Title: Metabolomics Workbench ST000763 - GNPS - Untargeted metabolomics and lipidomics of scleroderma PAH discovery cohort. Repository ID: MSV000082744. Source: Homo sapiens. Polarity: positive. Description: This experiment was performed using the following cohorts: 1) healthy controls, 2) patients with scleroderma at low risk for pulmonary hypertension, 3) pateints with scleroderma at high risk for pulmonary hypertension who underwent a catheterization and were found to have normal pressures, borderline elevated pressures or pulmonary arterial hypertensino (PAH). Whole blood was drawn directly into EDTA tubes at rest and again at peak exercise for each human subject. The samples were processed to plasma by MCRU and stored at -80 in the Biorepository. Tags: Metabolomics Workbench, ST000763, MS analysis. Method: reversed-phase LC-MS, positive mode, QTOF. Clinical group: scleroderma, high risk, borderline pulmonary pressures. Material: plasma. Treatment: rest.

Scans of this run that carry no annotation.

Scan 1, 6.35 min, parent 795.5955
184.0741 21
601.5159 2
623.5003 11
747.4955 14
784.5846 100
785.5887 13
786.5858 3
787.5967 2
795.5858 69

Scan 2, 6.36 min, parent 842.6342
184.0737 12
784.5847 100
842.6339 28

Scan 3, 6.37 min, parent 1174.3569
184.0739 12
623.5034 4
721.4659 4
721.4980 3
746.5605 13
747.5027 5
748.4895 2
758.5357 5
758.5760 23
759.5764 4
772.5880 4
780.5473 31
780.5983 4
784.5834 100
785.5818 12
786.5894 3
796.6002 3
804.5552 3
806.5657 91
807.5795 12
810.5856 2
1174.3488 53

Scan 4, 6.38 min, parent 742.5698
184.0731 15
601.5176 63
742.5623 100

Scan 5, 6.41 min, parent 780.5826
184.0735 100
575.5007 8
597.4841 35
625.5182 16
639.5223 8
721.4771 44
753.5849 5
754.5930 5
758.5676 84
759.5720 78
778.0522 4

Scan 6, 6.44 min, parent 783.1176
125.0008 3
184.0733 100
185.0764 8
758.5538 2
758.5820 2
759.5792 3
780.5544 6
781.5524 5

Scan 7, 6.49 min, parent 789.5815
184.0732 35
584.5031 4
604.5410 11
605.4938 4
606.4921 23
729.4827 13
730.4863 100
731.6011 76
766.5734 3
772.5769 7
772.5992 4
784.5840 10

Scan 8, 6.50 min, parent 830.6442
184.0732 16
647.5029 6
742.5812 3
743.5740 20
771.4899 7
772.5851 100
830.6401 26

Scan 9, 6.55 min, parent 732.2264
124.9997 2
184.0735 100
185.0762 12
714.5996 4

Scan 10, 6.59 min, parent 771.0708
125.0000 3
184.0735 100
185.0767 28
186.0776 11
599.5014 4
723.4908 7
758.5782 2
760.5811 65
761.5851 26
762.5923 31
763.5904 21
764.6004 5
768.5861 3

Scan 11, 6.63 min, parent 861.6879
184.0731 15
760.5840 100
761.5854 11
762.5906 7
844.5464 3
861.6947 7

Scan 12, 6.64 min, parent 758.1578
125.0002 2
184.0735 100
185.0761 6

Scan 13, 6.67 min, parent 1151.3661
184.0723 6
599.5018 3
723.4858 7
760.5809 90
761.5789 7
782.5652 100
783.5724 8
1151.3584 44

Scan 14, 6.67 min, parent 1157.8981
184.0721 6
760.5836 100
761.5844 48
783.5756 2
794.5982 4
795.6017 3

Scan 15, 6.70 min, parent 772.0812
125.0005 3
184.0739 100
185.0767 13
186.0777 2
599.4969 3
723.4911 3
724.4899 2
729.4827 6
760.5834 27
761.5882 27
772.0696 7

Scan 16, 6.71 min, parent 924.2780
184.0733 1
223.0584 2
267.0043 3
281.0544 4
341.0133 6
355.0710 20
371.1016 19
415.0279 2
429.0858 17
445.1204 10
503.1008 1
519.1281 1
667.1872 1
782.5823 1
836.6089 4
836.6239 1
837.5736 2
837.6256 3
842.6000 2
864.5373 1
889.2226 11
924.2691 100

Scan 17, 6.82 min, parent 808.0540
146.9806 3
184.0737 49
185.0761 5
603.5342 8
625.5161 32
749.5071 42
786.5978 77
787.6023 100
788.6063 48

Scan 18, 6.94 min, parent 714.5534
280.3001 5
293.2876 5
337.2730 100
339.2816 3
378.2787 37
441.3166 2
452.3081 3
460.2781 5
551.5053 2
573.5192 30
696.5329 4

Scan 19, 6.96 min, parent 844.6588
184.0738 12
786.6014 100

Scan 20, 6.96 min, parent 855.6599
184.0735 11
627.5328 7
768.5560 10
796.6289 6
797.6259 100
855.6711 43

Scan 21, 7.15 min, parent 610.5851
59.0631 13
264.2684 2
311.2652 2
312.2657 4
313.2744 2
336.2704 1
337.2764 4
338.2780 3
339.2887 2
340.2953 1
341.3024 1
355.0663 1
534.5206 6
552.5418 1
574.4929 1
575.4941 24
592.5829 2
593.4929 2
593.5171 1
608.6425 2
608.6825 1
610.5878 100

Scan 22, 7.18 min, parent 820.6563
184.0731 47
637.5428 2
679.5720 2
761.5355 13
762.5992 100

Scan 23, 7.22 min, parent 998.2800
223.0614 2
266.9989 4
281.0525 3
297.0807 1
341.0220 4
355.0685 18
371.1027 14
429.0920 11
445.1180 12
503.0922 2
503.1125 3
503.1358 1
519.1581 1
579.5170 2
720.5497 1
789.0966 1
789.6422 4
796.6365 2
810.5891 2
921.6165 6
963.2485 6
998.2855 100

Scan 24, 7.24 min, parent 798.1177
124.9992 3
184.0734 100
185.0774 11
624.5712 8
627.5240 3
627.5432 2
748.5561 11
749.5651 3
751.5311 5
784.5810 3
785.6499 43
786.6486 5
788.6144 69
789.6161 11
790.6129 6
798.1220 17

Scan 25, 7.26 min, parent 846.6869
184.0738 19
788.6160 100

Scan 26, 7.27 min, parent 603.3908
88.1126 100
89.1168 17
297.1140 13

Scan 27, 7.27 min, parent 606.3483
215.1431 19
216.1467 15
223.0520 43
224.0550 25
241.0631 14
243.1749 9
244.1782 10
271.2064 38
272.2097 50
279.1147 100
280.1182 87
297.1255 19
298.1293 18
335.1774 76
336.1811 96
343.0866 16
344.0900 13
361.0966 10
493.1887 9
494.1938 26
550.2562 40
604.3845 10

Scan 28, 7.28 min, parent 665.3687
159.0809 4
177.0915 2
215.1427 7
223.0519 2
241.0658 2
271.2036 7
279.1135 7
297.1201 3
297.1354 2
305.0319 4
315.1328 2
335.1743 4
353.1939 3
361.1010 4
417.1563 5
511.2007 8
549.2552 4
567.2659 48
605.3178 33
623.3242 100
630.5388 2
665.3727 37

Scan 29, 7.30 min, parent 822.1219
124.9995 2
184.0733 100
185.0759 2
624.5617 2
627.5267 3
650.5792 7
748.5577 5
751.5236 7
763.6011 5
774.5768 10
788.6143 2
807.6335 17
808.6443 7
809.6428 7
810.5958 52
811.6147 3
811.6598 2
820.0145 2
822.1243 29

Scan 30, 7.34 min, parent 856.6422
184.0734 15
796.6345 3
798.6344 82
856.6423 100

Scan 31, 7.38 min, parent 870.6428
184.0729 7
687.5654 3
811.5595 13
811.6700 2
812.6437 62
870.6362 100

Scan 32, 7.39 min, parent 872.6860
184.0732 12
814.6303 100

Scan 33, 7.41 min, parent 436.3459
57.0704 2
113.1325 3
149.0232 58
162.9474 6
167.0334 10
222.0190 2
236.2379 2
261.1469 2
261.1543 2
279.1587 8
353.2236 1
378.3096 1
391.2831 68
397.2986 9
405.0173 2
406.3013 45
406.8057 2
419.3152 5
436.3405 100

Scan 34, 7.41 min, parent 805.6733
184.0733 16
185.0767 1
361.2750 1
362.2757 1
387.2909 1
388.2968 1
418.3064 1
444.3232 1
445.3257 1
622.4852 1
622.6091 1
664.5779 1
746.4845 1
746.6032 3
747.6088 5
773.6610 1
774.6533 1
776.0975 1
795.6296 2
796.6364 2
805.6725 100

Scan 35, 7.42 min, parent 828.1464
184.0731 88
185.0768 26
644.5833 23
645.4843 25
650.5657 13
762.5801 20
769.4638 21
770.5832 13
770.6211 16
774.5932 40
775.5885 14
795.5714 10
795.6334 100
796.6564 12
797.0809 10
801.5460 17
809.6592 11
810.6096 18
811.6436 36
820.6134 28
821.6501 81
822.6590 70

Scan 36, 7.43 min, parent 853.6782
184.0723 2
670.6085 7
736.5589 1
754.5679 1
793.5237 3
794.6034 11
795.6179 6
808.6683 1
853.6678 100

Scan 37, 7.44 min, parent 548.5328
149.0601 1
167.0668 1
219.2106 1
224.2392 3
236.2363 30
252.2633 1
254.2462 7
264.2681 14
282.2764 1
312.3317 1
419.3553 1
489.2602 1
518.5214 1
530.5301 9
531.3065 1
548.5378 100

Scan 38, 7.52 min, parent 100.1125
53.0429 5
55.0574 92
58.0684 4
83.0880 80
100.1148 100

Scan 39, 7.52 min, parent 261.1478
59.0604 9
82.9989 3
98.9761 87
99.9764 6
99.9843 15
140.0011 100
141.0044 47
141.0410 5
159.0335 29
159.9989 24
160.0351 53
174.1262 10
178.0630 25
200.0200 32
244.1786 48

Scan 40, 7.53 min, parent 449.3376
59.0632 52
118.9217 1
162.9487 5
222.0233 3
262.2511 6
350.3422 4
410.3092 11
419.3117 56
419.8128 3
420.3092 2
449.3368 100

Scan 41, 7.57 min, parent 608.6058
59.0612 8
184.0763 6
328.0753 3
341.3079 7
430.3923 8
439.1983 2
439.2191 6
440.2053 27
495.2740 26
496.2680 95
551.3452 9
552.3314 96
573.4636 7
573.4872 2
591.5066 7
608.6013 100

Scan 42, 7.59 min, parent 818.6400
184.0735 11
185.0706 1
185.0793 1
186.0753 2
633.5782 4
639.5898 1
731.5794 1
758.5168 1
759.5303 4
759.5636 2
759.6246 2
760.5842 42
774.6540 1
775.4971 2
789.1177 2
800.6739 3
801.6774 1
813.6897 4
814.6769 1
814.7125 1
818.6501 100

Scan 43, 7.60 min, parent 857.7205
184.0736 16
799.6660 100
857.7173 39

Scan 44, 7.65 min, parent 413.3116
118.9182 2
136.9368 2
162.9463 22
184.0719 3
222.0239 6
240.0310 1
264.2725 9
301.1429 9
308.2022 3
319.1946 2
378.3124 3
404.3045 34
413.3125 100

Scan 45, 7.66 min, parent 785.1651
184.0722 100
643.5984 19
760.6152 8
774.6626 11

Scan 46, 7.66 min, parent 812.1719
184.0724 58
185.0735 3
626.5847 12
627.5833 9
628.5967 6
629.5532 2
652.5923 8
653.5881 6
750.5726 25
751.5528 7
751.5876 9
752.5963 5
776.5947 18
777.5949 16
787.6639 61
788.6693 57
809.6442 100
810.6469 89
812.1635 53

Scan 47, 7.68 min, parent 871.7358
184.0731 13
813.6833 100
871.7365 18

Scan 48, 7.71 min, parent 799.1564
184.0734 63
185.0763 3
626.5834 13
627.5887 7
750.5778 27
751.5825 21
787.6683 100
788.6730 98
799.1532 51

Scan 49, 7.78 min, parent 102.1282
57.0732 1
58.0683 8
60.0477 37
60.0841 31
61.0680 1
72.0824 1
74.0982 6
84.0835 1
102.1293 100

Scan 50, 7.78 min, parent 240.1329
84.0814 3
85.0402 30
88.1164 3
114.0273 4
127.0864 69
128.0548 2
139.0874 3
139.1207 3
149.0168 3
155.1210 2
156.0409 7
156.0744 8
177.0576 4
180.9960 4
181.1024 3
198.0808 7
198.1028 5
198.1218 4
198.1380 2
198.1691 3
223.1202 4
240.1347 100

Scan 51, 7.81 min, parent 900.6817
184.0731 12
813.6863 41
841.6027 4
842.6577 5
900.6814 100

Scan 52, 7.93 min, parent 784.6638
184.0729 55
219.1748 12
236.2361 13
264.2667 6
586.5903 10
601.5139 3
604.5995 40
622.6140 8
643.5974 20
725.4927 3
749.6189 6
766.6475 100

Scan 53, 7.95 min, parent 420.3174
93.0675 2
118.9210 2
136.9303 3
149.0318 2
162.9476 13
185.0831 5
222.0303 4
224.9493 2
252.9878 2
264.2659 2
264.2806 2
313.0048 8
325.0408 4
337.2193 2
355.0766 2
367.3350 4
385.3229 2
385.3470 2
390.7770 2
403.3651 2
411.3148 26
420.3202 100

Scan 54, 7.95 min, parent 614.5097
313.2734 10
314.2774 19
315.2792 11
339.2879 8
340.2927 19
341.2952 13
578.5262 4
579.5239 100
597.5350 7

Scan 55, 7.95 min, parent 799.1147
125.0065 14
149.0170 17
149.0266 6
184.0736 100
278.2865 31
279.1615 16
391.2675 28
391.2836 19
392.2940 55
618.6094 55
774.6602 9
780.6841 18
781.7038 9
795.6100 18
796.6116 9
799.1191 62

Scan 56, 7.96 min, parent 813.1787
124.9998 2
184.0729 100
185.0737 3
262.2575 2
264.2674 2
632.6217 3
640.6010 7
641.6085 5
650.6460 3
764.5828 15
765.5678 3
765.6025 8
794.6837 3
795.6776 7
801.6805 56
802.6849 54
813.1671 36

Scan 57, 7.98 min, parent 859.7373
184.0735 16
801.6816 100

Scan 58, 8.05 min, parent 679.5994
59.0635 100
60.0658 6
102.1284 5
262.2536 7
580.6042 3
581.5482 3
602.5878 25
603.5914 23
620.5983 12
662.6136 4

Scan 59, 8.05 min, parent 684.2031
73.0485 1
147.0684 1
207.0322 2
221.0838 5
267.0004 2
281.0484 3
295.0966 1
295.1099 1
341.0156 13
355.0710 8
400.9771 1
400.9967 1
429.0896 21
474.9985 1
489.0553 1
616.1618 1
649.5528 1
666.4958 1
684.2023 100

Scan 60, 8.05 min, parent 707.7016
59.0633 1
88.1133 24
250.2488 1
262.2529 4
280.2646 1
584.5696 1
602.5856 15
620.5979 6
707.6997 100

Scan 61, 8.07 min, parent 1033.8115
413.2657 33
414.2725 2
642.5779 30
643.5262 98
643.5786 41
1033.8182 100

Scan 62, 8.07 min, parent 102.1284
57.0734 1
58.0683 10
60.0480 50
60.0849 33
72.0833 2
74.0989 7
102.1295 100

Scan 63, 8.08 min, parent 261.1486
55.0551 6
83.0001 5
88.1146 10
98.9752 100
99.9786 35
140.0009 28
141.0077 26
141.0392 15
159.0001 11
159.0341 56
160.0015 13
160.0378 9
177.0708 7
177.0793 17
201.0287 4
201.0621 20
219.0833 3
220.0998 8
242.9702 6
244.1079 9
244.1562 15
